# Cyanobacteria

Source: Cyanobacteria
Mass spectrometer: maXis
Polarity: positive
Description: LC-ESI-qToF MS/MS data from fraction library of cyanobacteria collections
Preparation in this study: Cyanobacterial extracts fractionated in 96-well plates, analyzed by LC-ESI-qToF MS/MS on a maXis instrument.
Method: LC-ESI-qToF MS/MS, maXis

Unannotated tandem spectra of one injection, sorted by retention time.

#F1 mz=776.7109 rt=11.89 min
M/Z, relative abundance %
227.0673, 85
244.0668, 71
556.5220, 74
587.5569, 75
588.8256, 78
602.6019, 68
625.5882, 71
633.6412, 100
639.6085, 95
640.6199, 68
680.7017, 80
730.7184, 85
774.2480, 67
775.0703, 72

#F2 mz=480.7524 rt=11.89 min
M/Z, relative abundance %
227.0668, 38
242.7223, 33
244.2503, 50
258.7523, 48
289.3326, 35
327.3136, 36
342.9545, 35
371.3549, 34
393.4083, 35
441.5344, 100
478.5683, 32
478.6631, 37
478.7739, 49
479.0377, 45

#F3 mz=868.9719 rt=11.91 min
M/Z, relative abundance %
159.0489, 11
224.2773, 19
227.0688, 50
262.2762, 27
264.2540, 11
376.4018, 34
431.1439, 13
489.5501, 10
503.5728, 12
616.7135, 100
617.7183, 55
618.6929, 52
619.6989, 25
867.0851, 12

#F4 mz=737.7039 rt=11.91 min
M/Z, relative abundance %
559.5610, 82
560.5645, 24
587.5679, 14
588.5728, 11
619.6143, 100
620.6194, 49
621.6205, 5
635.6191, 7

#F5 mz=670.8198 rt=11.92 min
M/Z, relative abundance %
68.9234, 24
159.0471, 22
227.0699, 100
228.0752, 22
431.1332, 24
431.1843, 21
437.4183, 23
499.1500, 28
561.5901, 26
593.5529, 45
664.6932, 22
667.6522, 26
668.6656, 34
670.8105, 46

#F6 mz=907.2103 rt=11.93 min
M/Z, relative abundance %
159.0451, 13
227.0676, 100
295.0890, 17
363.1136, 34
431.1373, 14
567.1886, 13
567.2263, 12
602.6902, 34
616.7076, 11
635.2091, 21
703.2270, 16
704.2475, 11
771.2539, 21
904.0118, 12

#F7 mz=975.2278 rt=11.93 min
M/Z, relative abundance %
159.1553, 9
198.0766, 9
227.0674, 100
295.0880, 12
363.1150, 18
440.9177, 9
567.1795, 11
602.6874, 15
634.7326, 8
703.2313, 36
704.2375, 10
771.2450, 9
839.2797, 34
975.2314, 9

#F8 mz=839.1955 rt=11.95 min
M/Z, relative abundance %
227.0679, 74
262.2752, 20
362.3809, 15
363.1153, 15
376.4075, 23
431.1370, 26
499.1553, 11
567.1828, 45
588.6673, 40
602.6869, 45
616.7160, 100
617.7170, 55
635.2087, 19
703.2339, 51

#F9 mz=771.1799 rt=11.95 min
M/Z, relative abundance %
159.0455, 10
227.0682, 100
326.8163, 7
363.1159, 17
431.1339, 25
499.1608, 32
499.2206, 9
567.1863, 16
569.1857, 11
635.2073, 14
636.7150, 6
649.6394, 12
767.9592, 9
768.9274, 11

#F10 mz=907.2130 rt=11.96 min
M/Z, relative abundance %
227.0674, 100
363.1151, 17
499.1677, 13
602.6907, 35
603.6932, 13
610.7208, 11
635.2069, 26
641.5992, 10
703.2274, 37
771.2548, 25
839.2925, 14
892.0047, 10
903.1097, 11
905.0644, 12

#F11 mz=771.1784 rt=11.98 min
M/Z, relative abundance %
159.0458, 30
227.0667, 100
228.0791, 12
295.0893, 26
363.1122, 21
431.1358, 35
460.5438, 8
499.1610, 22
567.1863, 28
569.1855, 8
635.2055, 28
703.2297, 9
752.8914, 8
768.9293, 11

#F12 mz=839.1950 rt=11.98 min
M/Z, relative abundance %
227.0683, 83
262.2751, 30
362.3845, 13
376.4053, 24
431.1345, 26
504.5796, 14
567.1821, 16
588.6686, 45
602.6915, 28
616.7149, 100
617.7192, 32
634.7345, 17
635.2036, 15
703.2339, 38
